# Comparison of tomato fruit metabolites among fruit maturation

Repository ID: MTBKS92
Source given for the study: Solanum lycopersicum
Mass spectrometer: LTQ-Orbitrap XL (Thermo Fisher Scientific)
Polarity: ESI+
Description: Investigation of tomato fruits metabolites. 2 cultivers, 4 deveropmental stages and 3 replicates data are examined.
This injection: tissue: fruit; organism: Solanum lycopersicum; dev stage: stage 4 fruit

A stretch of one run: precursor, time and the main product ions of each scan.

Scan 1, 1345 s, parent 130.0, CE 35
# mass	Relative intensity [%]
83.8	30.08
101.9	0.92
112.0	0.65
129.8	100.00

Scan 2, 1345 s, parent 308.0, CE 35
# mass	Relative intensity [%]
174.9	2.44
178.9	4.85
180.0	1.41
202.0	14.49
208.0	2.84
209.0	4.16
216.0	1.23
237.9	0.95
243.9	50.73
245.1	7.73
262.1	1.27
265.9	38.26
266.9	1.22
272.1	1.52
273.2	1.44
279.8	94.48
280.9	2.45
290.1	10.16
290.9	1.78
308.0	100.00

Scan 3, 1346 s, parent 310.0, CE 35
# mass	Relative intensity [%]
113.9	3.81
151.0	0.95
174.8	1.67
176.9	2.17
201.9	3.97
203.9	12.02
208.0	2.30
208.9	3.83
210.0	1.20
210.9	1.52
224.8	0.94
239.9	1.09
243.9	15.86
245.3	5.40
245.9	35.28
247.0	3.90
265.0	2.00
267.8	40.58
269.0	2.27
274.0	1.27
281.9	93.31
282.9	1.21
291.5	1.77
292.1	6.10
293.1	1.76
309.9	100.00

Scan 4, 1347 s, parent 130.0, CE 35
# mass	Relative intensity [%]
83.8	31.59
101.9	0.76
129.9	100.00

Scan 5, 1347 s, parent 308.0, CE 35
# mass	Relative intensity [%]
106.0	0.89
174.9	2.16
179.0	3.44
179.8	1.32
201.9	12.56
207.9	4.47
209.0	3.53
216.0	0.94
222.9	1.05
240.0	1.29
243.9	52.44
244.9	8.88
263.1	1.07
265.8	42.58
266.8	1.86
271.8	1.32
273.0	3.13
279.9	85.25
280.9	2.27
287.2	0.90
289.9	9.97
290.9	3.07
307.9	100.00

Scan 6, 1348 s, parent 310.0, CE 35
# mass	Relative intensity [%]
113.9	2.62
174.8	1.14
177.0	1.05
201.8	4.30
203.9	6.92
208.0	2.66
208.9	1.70
210.0	1.90
210.9	1.16
224.7	1.32
227.0	1.05
239.9	1.49
243.9	16.61
245.3	5.49
245.9	30.69
246.9	4.79
252.1	1.16
264.0	1.45
265.1	1.96
267.9	39.79
269.0	1.45
281.9	100.00
283.0	1.60
292.0	9.35
309.9	98.19

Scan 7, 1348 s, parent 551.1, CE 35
# mass	Relative intensity [%]
177.0	1.30
179.0	2.42
194.9	2.20
303.0	100.00
327.0	4.53
345.0	10.33
369.2	4.09
383.0	3.93
401.0	2.67
411.1	5.16
497.0	1.20
515.0	10.93
533.0	23.07

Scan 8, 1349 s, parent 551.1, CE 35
# mass	Relative intensity [%]
179.0	2.65
194.8	2.32
303.0	100.00
327.0	4.47
345.1	11.01
368.9	3.63
382.9	3.48
401.0	2.72
411.1	5.90
497.0	1.22
514.9	9.67
533.0	22.27

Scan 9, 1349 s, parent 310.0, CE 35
# mass	Relative intensity [%]
113.8	4.03
176.9	2.73
201.9	4.77
203.7	9.67
208.0	3.05
208.9	2.67
209.9	1.42
224.9	0.90
240.0	1.14
244.0	18.25
245.9	32.47
247.0	4.37
264.4	1.45
265.1	1.13
267.8	39.11
268.9	1.69
281.9	88.38
291.9	9.45
292.9	1.27
309.9	100.00

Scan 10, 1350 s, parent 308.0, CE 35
# mass	Relative intensity [%]
175.0	3.39
179.0	3.21
180.0	1.09
201.8	16.81
203.1	1.05
207.9	4.01
209.1	4.57
212.0	0.89
232.7	0.98
237.9	1.47
239.8	1.23
243.9	44.73
244.9	6.11
250.2	0.88
262.2	0.92
263.0	2.14
265.9	38.35
267.0	1.68
272.9	0.90
279.9	84.23
281.1	2.17
289.2	1.01
290.0	8.48
290.7	2.07
291.4	1.50
307.8	100.00

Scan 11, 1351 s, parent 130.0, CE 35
# mass	Relative intensity [%]
83.8	30.93
111.9	0.57
113.0	0.55
129.9	100.00

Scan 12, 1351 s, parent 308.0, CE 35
# mass	Relative intensity [%]
174.9	2.28
178.8	2.68
180.0	0.95
201.9	14.90
208.0	4.20
209.0	4.28
216.0	1.12
243.9	44.34
244.9	9.23
262.1	1.14
263.0	1.16
264.1	1.22
265.9	37.70
271.8	1.01
272.8	1.36
279.9	89.50
281.0	2.36
290.2	11.58
291.0	1.04
307.9	100.00

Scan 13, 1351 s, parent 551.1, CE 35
# mass	Relative intensity [%]
179.0	2.04
194.9	1.63
303.0	100.00
327.0	4.37
345.0	10.88
369.1	3.88
383.0	4.30
401.0	3.06
411.0	5.89
515.0	10.70
532.5	3.02
533.1	21.01

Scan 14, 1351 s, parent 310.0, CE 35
# mass	Relative intensity [%]
114.0	5.35
174.9	0.95
176.8	1.44
179.8	1.18
201.9	3.68
203.8	8.30
208.1	3.27
208.9	1.99
209.9	1.43
211.0	1.75
224.8	2.58
243.9	17.29
244.9	2.49
245.9	26.17
247.0	3.90
252.0	1.22
256.0	0.99
264.1	1.47
265.2	1.06
267.8	35.35
268.9	1.66
274.0	1.41
281.9	92.43
292.0	9.16
293.0	1.32
309.8	100.00

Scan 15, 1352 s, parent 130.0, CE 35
# mass	Relative intensity [%]
83.8	29.76
101.9	0.89
129.8	100.00

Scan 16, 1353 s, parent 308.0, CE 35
# mass	Relative intensity [%]
174.8	2.96
179.0	4.63
180.0	2.57
202.0	15.62
208.0	3.43
209.0	4.95
223.0	1.47
243.9	44.80
245.0	9.25
246.1	1.20
250.0	1.36
265.9	41.36
267.0	1.25
279.9	89.89
280.9	2.34
287.2	1.35
290.0	9.66
290.8	2.44
299.1	1.38
307.9	100.00

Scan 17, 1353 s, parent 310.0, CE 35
# mass	Relative intensity [%]
113.9	3.74
176.8	2.15
201.9	3.80
203.9	7.43
208.0	1.34
209.0	2.26
210.0	1.37
211.1	1.59
224.7	2.40
239.9	1.39
243.9	14.21
245.9	34.57
247.0	4.32
252.0	1.10
265.0	2.08
267.9	34.86
268.9	1.59
274.0	2.49
281.9	100.00
283.0	1.75
292.0	9.22
309.9	96.09

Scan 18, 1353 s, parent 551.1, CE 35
# mass	Relative intensity [%]
179.0	2.53
195.0	2.26
303.0	100.00
327.1	5.38
345.1	10.14
369.1	4.03
383.0	3.87
401.1	2.34
411.2	5.61
497.1	1.08
515.0	11.05
533.0	26.73

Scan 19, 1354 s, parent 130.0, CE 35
# mass	Relative intensity [%]
83.8	30.47
111.9	0.55
129.8	100.00

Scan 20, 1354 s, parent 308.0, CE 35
# mass	Relative intensity [%]
175.0	3.30
179.0	2.18
180.0	1.77
201.9	12.32
208.0	3.82
209.1	4.29
216.0	2.20
237.9	1.08
239.8	1.12
243.9	57.96
245.0	8.36
262.9	1.03
265.9	45.61
267.0	1.14
272.2	1.05
272.9	1.22
279.9	95.85
281.0	2.52
289.3	1.02
290.0	9.30
291.1	3.81
296.2	1.18
308.0	100.00

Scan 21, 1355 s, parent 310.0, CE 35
# mass	Relative intensity [%]
113.9	2.86
174.7	1.30
179.9	2.44
201.9	4.21
203.8	8.22
208.0	3.17
209.0	3.56
210.8	1.42
224.8	1.29
239.9	1.44
242.0	1.08
243.9	14.32
245.0	2.19
245.9	33.86
246.9	6.30
252.1	0.99
264.0	1.35
267.8	44.43
268.8	1.35
273.9	1.09
280.1	1.25
281.9	97.36
283.0	1.28
291.5	2.39
292.1	8.56
309.9	100.00

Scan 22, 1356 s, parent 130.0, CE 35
# mass	Relative intensity [%]
83.8	31.62
101.9	0.84
129.9	100.00

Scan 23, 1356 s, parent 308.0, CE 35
# mass	Relative intensity [%]
174.8	2.14
178.9	3.38
179.9	1.23
201.9	11.64
208.0	5.62
209.0	4.53
223.0	0.97
237.9	1.31
243.9	47.73
245.0	6.22
248.1	0.85
265.9	32.47
267.0	0.92
279.9	82.28
280.9	2.14
289.5	2.09
290.1	4.54
291.0	1.42
308.0	100.00

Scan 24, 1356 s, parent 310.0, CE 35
# mass	Relative intensity [%]
113.8	3.52
174.9	1.22
180.1	1.53
201.9	3.87
203.9	10.94
208.1	2.45
209.1	3.12
209.9	2.15
211.0	1.91
224.9	1.01
241.9	1.16
243.9	15.34
245.2	3.41
245.9	31.10
246.9	4.10
252.2	0.98
264.0	0.91
267.9	40.84
268.9	1.20
274.2	1.34
281.9	87.16
292.0	9.64
293.1	1.21
309.9	100.00

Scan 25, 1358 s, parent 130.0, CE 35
# mass	Relative intensity [%]
83.8	28.93
101.9	0.55
112.0	0.44
113.0	0.51
129.8	100.00

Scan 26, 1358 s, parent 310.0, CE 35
# mass	Relative intensity [%]
114.0	2.35
175.0	1.22
176.7	2.29
179.6	1.70
201.9	4.66
204.0	6.21
208.0	2.71
209.1	2.79
209.9	1.22
210.9	1.56
224.8	1.57
243.9	15.14
245.9	36.40
247.0	5.69
251.0	0.98
265.1	1.46
267.9	37.79
269.0	1.17
281.9	86.96
291.3	1.11
292.1	8.84
293.0	0.91
300.7	1.21
310.0	100.00

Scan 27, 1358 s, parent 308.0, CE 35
# mass	Relative intensity [%]
174.3	1.18
175.0	2.15
178.9	3.54
180.0	1.78
197.0	0.99
202.0	16.15
208.0	3.49
209.0	4.10
216.0	1.43
222.6	1.22
238.0	1.42
244.0	52.44
245.1	9.81
262.5	1.69
265.8	41.26
266.9	1.49
271.8	1.00
272.8	2.42
279.9	93.31
280.9	1.99
289.5	1.27
290.1	8.95
290.9	3.77
307.9	100.00

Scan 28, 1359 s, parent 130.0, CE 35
# mass	Relative intensity [%]
83.8	32.69
112.0	0.56
129.9	100.00

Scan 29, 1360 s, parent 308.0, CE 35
# mass	Relative intensity [%]
175.0	2.02
178.9	1.76
179.9	2.48
201.8	11.65
208.0	3.79
209.0	3.18
216.0	1.23
222.9	0.95
243.9	45.12
245.1	6.16
247.9	1.06
254.8	0.89
265.9	35.08
266.9	1.39
272.0	1.60
279.9	84.33
280.9	2.33
289.2	0.85
290.1	8.42
291.0	2.84
307.9	100.00

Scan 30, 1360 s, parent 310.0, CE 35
# mass	Relative intensity [%]
114.0	2.73
176.8	1.30
179.8	1.11
201.9	3.71
203.8	8.07
208.0	2.61
209.0	2.93
210.0	1.68
211.0	1.57
242.0	1.56
243.9	15.97
245.9	35.96
246.9	4.50
250.0	1.48
264.1	1.46
265.0	1.34
267.9	39.09
268.9	2.67
274.4	1.23
281.9	99.02
291.2	1.21
292.0	5.84
293.0	2.53
310.0	100.00

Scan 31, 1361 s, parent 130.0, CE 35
# mass	Relative intensity [%]
83.8	30.91
101.9	0.91
111.9	0.52
129.8	100.00

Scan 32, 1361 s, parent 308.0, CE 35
# mass	Relative intensity [%]
174.8	2.64
179.1	3.14
179.9	0.99
202.0	13.12
208.0	4.84
209.0	5.16
222.9	1.04
237.9	2.76
244.0	47.36
245.0	7.24
262.2	1.16
263.1	2.74
265.9	35.30
267.0	0.96
272.2	1.15
273.1	1.20
274.1	1.05
279.9	86.91
281.0	3.56
289.5	2.45
290.2	7.84
291.2	2.83
307.9	100.00

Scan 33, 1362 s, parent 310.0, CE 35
# mass	Relative intensity [%]
114.0	5.09
174.8	1.31
176.9	1.42
182.2	1.03
202.0	4.08
203.8	10.17
208.1	2.05
208.9	2.94
209.9	1.66
211.0	1.43
224.8	1.07
240.0	1.31
243.9	18.02
245.1	3.33
246.0	29.83
247.1	4.09
252.1	0.98
267.8	38.43
269.0	1.13
275.2	1.53
281.9	93.95
291.3	2.34
292.1	7.28
309.9	100.00

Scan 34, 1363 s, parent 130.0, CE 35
# mass	Relative intensity [%]
83.8	29.91
101.9	0.66
111.9	0.55
129.9	100.00

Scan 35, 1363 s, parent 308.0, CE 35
# mass	Relative intensity [%]
174.9	2.62
179.0	2.06
180.0	1.42
201.9	13.85
207.9	4.69
209.1	6.22
223.0	1.60
238.0	1.70
243.9	48.63
245.0	10.04
262.8	1.63
265.3	4.17
266.0	36.60
266.9	1.15
279.9	86.23
281.0	2.18
290.1	10.52
291.1	2.00
307.9	100.00

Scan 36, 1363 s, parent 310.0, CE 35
# mass	Relative intensity [%]
114.0	2.77
174.8	1.29
176.9	1.99
179.9	1.39
201.8	4.15
203.8	9.06
208.0	2.46
209.0	3.18
209.9	1.63
210.9	1.04
244.0	18.15
245.1	5.03
246.0	30.71
247.0	4.54
264.6	2.71
267.9	38.11
269.0	1.12
281.9	98.10
282.8	0.98
292.0	8.87
292.8	1.23
301.0	1.37
304.6	1.21
309.9	100.00

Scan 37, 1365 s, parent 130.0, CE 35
# mass	Relative intensity [%]
83.8	32.50
111.9	0.64
129.8	100.00

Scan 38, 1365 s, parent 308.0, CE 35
# mass	Relative intensity [%]
162.0	1.04
174.7	3.62
179.0	4.65
180.1	2.23
201.9	13.65
202.9	1.08
208.0	4.50
209.0	5.00
222.7	1.36
243.9	51.90
245.0	8.04
265.9	37.38
271.8	0.94
272.7	1.90
279.9	90.58
281.0	0.91
290.0	9.39
290.9	1.91
300.4	1.50
307.9	100.00

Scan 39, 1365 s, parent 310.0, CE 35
# mass	Relative intensity [%]
113.9	3.29
175.0	1.40
176.9	1.15
202.0	2.92
204.0	8.19
208.0	2.28
209.0	1.63
210.1	1.20
211.0	1.25
224.9	1.29
240.0	1.76
243.9	18.09
245.9	38.48
247.0	3.88
252.1	1.07
265.0	1.24
267.8	41.53
269.0	1.06
274.0	1.19
281.9	94.82
282.9	1.71
291.5	1.77
292.2	7.06
293.1	1.84
309.9	100.00

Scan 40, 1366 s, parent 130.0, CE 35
# mass	Relative intensity [%]
83.8	30.40
111.9	0.56
129.8	100.00

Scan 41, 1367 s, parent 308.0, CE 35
# mass	Relative intensity [%]
164.0	1.10
174.9	2.73
178.9	4.53
179.9	1.19
201.8	13.28
207.9	3.73
209.0	4.99
237.9	1.68
243.9	51.66
245.0	7.73
265.9	36.69
267.0	1.22
279.9	90.04
281.0	1.27
289.9	8.80
291.0	3.59
307.9	100.00

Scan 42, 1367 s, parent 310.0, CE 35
# mass	Relative intensity [%]
114.0	3.44
174.9	1.46
176.9	1.93
201.9	4.55
203.9	9.44
208.0	3.57
209.0	3.05
211.0	1.09
224.8	1.25
240.1	1.08
243.9	18.74
245.1	3.92
246.0	34.84
246.9	3.04
265.1	1.42
267.8	37.82
268.9	1.28
281.9	100.00
292.1	9.02
309.9	95.90

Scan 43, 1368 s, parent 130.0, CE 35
# mass	Relative intensity [%]
83.8	31.37
101.9	0.66
111.9	0.58
113.0	0.44
129.8	100.00

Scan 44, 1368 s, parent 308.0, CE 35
# mass	Relative intensity [%]
174.9	1.79
178.9	2.06
180.0	1.65
201.8	15.59
208.1	3.17
209.0	5.08
222.9	1.71
237.9	1.19
243.9	48.17
245.0	5.80
248.0	1.06
264.0	1.32
265.9	32.35
272.2	1.92
272.9	1.21
280.0	86.13
280.9	1.24
290.1	7.28
291.1	2.16
308.0	100.00

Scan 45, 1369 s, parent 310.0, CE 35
# mass	Relative intensity [%]
113.9	2.70
174.9	1.18
179.9	1.14
201.9	3.38
203.9	10.43
207.9	2.51
209.1	2.01
210.2	1.11
211.1	1.20
224.8	1.28
244.0	16.93
245.9	38.45
247.1	4.52
264.9	2.06
267.9	39.45
269.0	1.16
274.1	1.09
281.9	97.07
292.0	6.02
293.1	1.70
309.9	100.00

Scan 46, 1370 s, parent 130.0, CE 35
# mass	Relative intensity [%]
83.8	31.98
101.9	0.71
129.8	100.00

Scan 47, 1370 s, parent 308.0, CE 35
# mass	Relative intensity [%]
174.8	2.55
178.9	4.05
179.9	1.62
202.0	15.66
207.9	4.33
209.0	6.26
223.1	1.09
243.9	56.88
245.0	7.73
248.2	1.22
265.8	45.58
266.9	1.24
272.0	1.56
272.9	1.88
279.9	95.56
280.9	2.96
289.4	1.75
290.1	8.94
291.1	3.00
307.9	100.00

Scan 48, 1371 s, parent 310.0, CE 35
# mass	Relative intensity [%]
113.8	3.78
176.8	2.33
179.9	1.22
201.9	6.44
203.9	11.10
208.1	2.91
209.0	1.59
210.2	1.34
211.1	1.40
239.8	1.81
243.9	17.25
245.0	1.73
245.9	34.40
247.0	3.58
252.4	1.08
265.2	1.62
267.9	38.04
268.9	1.98
274.0	1.21
281.9	92.53
290.9	1.40
292.1	11.04
300.7	0.98
309.9	100.00

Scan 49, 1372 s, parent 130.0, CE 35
# mass	Relative intensity [%]
83.8	30.66
101.9	0.81
112.0	0.50
129.8	100.00

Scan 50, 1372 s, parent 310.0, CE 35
# mass	Relative intensity [%]
113.8	2.65
175.2	0.95
176.8	1.58
179.9	1.16
201.9	3.87
203.9	7.56
208.0	4.34
209.0	3.18
210.0	1.26
210.9	1.49
218.0	0.92
224.8	1.26
243.9	15.06
245.0	2.02
246.0	28.22
246.9	5.02
265.0	1.40
267.8	34.08
269.0	0.89
274.0	1.09
282.0	86.13
282.8	1.50
292.0	8.89
293.0	1.62
301.2	0.94
309.8	100.00

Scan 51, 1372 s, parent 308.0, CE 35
# mass	Relative intensity [%]
174.8	3.61
179.0	2.41
179.9	1.40
201.8	16.42
208.0	5.13
209.0	3.74
215.9	1.21
237.9	0.99
244.0	48.66
245.0	5.17
262.7	3.36
265.8	43.90
267.0	1.63
273.0	1.14
279.9	97.07
280.9	2.18
290.1	7.93
291.0	3.08
299.0	1.10
307.9	100.00
